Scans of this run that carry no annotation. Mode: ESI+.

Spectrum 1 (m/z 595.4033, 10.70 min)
Large [>20%]: 153.052, 165.123, 173.077, 191.066, 253.112, 298.023, 311.234, 379.247, 388.852, 456.834, 478.535, 491.328, 514.243, 525.288, 532.351, 593.369, 593.434, 593.856.

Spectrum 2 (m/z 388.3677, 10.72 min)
Large [>20%]: 243.949, 251.052, 251.128, 266.114, 315.172, 317.909, 320.230, 320.878, 331.174, 344.202, 345.177, 371.226, 386.175, 386.230, 386.294.

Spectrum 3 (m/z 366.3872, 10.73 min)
Large [>20%]: 284.293, 285.298. Small [<20%]: 102.092, 116.105, 130.134, 136.050, 158.964, 175.115, 184.891, 192.198, 217.079, 252.877, 286.298, 295.168, 301.057, 350.265, 364.171, 364.294.

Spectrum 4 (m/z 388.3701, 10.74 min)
Large [>20%]: 124.072, 127.078, 133.086, 149.020, 163.147, 184.978, 199.031, 229.879, 249.890, 345.129, 381.708, 385.379, 386.240.

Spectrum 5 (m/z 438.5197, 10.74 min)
Large [>20%]: 173.062, 214.259, 232.982, 236.975, 246.189, 269.193, 306.339, 315.156, 316.165, 341.137, 369.134, 371.160, 375.250, 403.087, 412.200, 435.288, 435.760, 436.214.

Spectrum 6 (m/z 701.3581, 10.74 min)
Large [>20%]: 226.950, 294.936, 362.930, 430.914, 431.916, 498.903, 509.187, 510.205, 541.224, 556.243, 557.245, 566.876, 599.270, 600.263, 655.286, 656.293, 657.307, 658.315.

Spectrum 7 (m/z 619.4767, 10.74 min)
Large [>20%]: 195.120, 224.137, 233.124, 267.110, 313.281, 335.186, 389.299, 405.264, 475.338, 476.343, 493.350, 505.341, 538.231, 557.392, 573.302, 601.455, 617.149, 617.379.

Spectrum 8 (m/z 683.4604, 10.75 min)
Large [>20%]: 218.915, 223.134, 226.952, 321.863, 405.260, 549.286, 560.266, 561.273, 586.444, 594.275, 613.337, 618.069, 619.299, 619.464, 680.356, 681.352, 681.400, 681.620.

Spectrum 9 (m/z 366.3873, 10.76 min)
Large [>20%]: 284.293, 285.295. Small [<20%]: 102.094, 129.989, 142.863, 143.935, 144.104, 150.143, 189.011, 213.011, 228.971, 240.135, 252.874, 256.231, 298.091, 301.178, 317.678, 363.198.

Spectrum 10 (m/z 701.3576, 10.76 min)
Large [>20%]: 158.962, 226.951, 291.895, 301.216, 362.926, 430.915, 430.987, 498.902, 510.201, 541.218, 542.219, 556.241, 557.246, 566.890, 656.288, 657.299, 699.428, 699.515.

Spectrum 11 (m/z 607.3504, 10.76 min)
Large [>20%]: 187.054, 226.953, 270.982, 404.916, 448.218, 449.247, 461.230, 482.229, 506.577, 539.261, 561.286, 562.281, 563.293, 579.337, 580.307, 589.461, 603.912, 605.425.

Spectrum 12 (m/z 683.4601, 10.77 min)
Large [>20%]: 187.117, 231.175, 242.109, 265.179, 353.310, 359.242, 474.239, 518.258, 550.286, 559.273, 560.276, 588.277, 614.339, 617.416, 667.476, 679.349, 680.346, 681.427.

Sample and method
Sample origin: Cyanobacteria
Instrument: maXis
Preparation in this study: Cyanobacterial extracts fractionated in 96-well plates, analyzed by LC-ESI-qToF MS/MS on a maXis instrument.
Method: LC-ESI-qToF MS/MS, maXis
Data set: Cyanobacteria
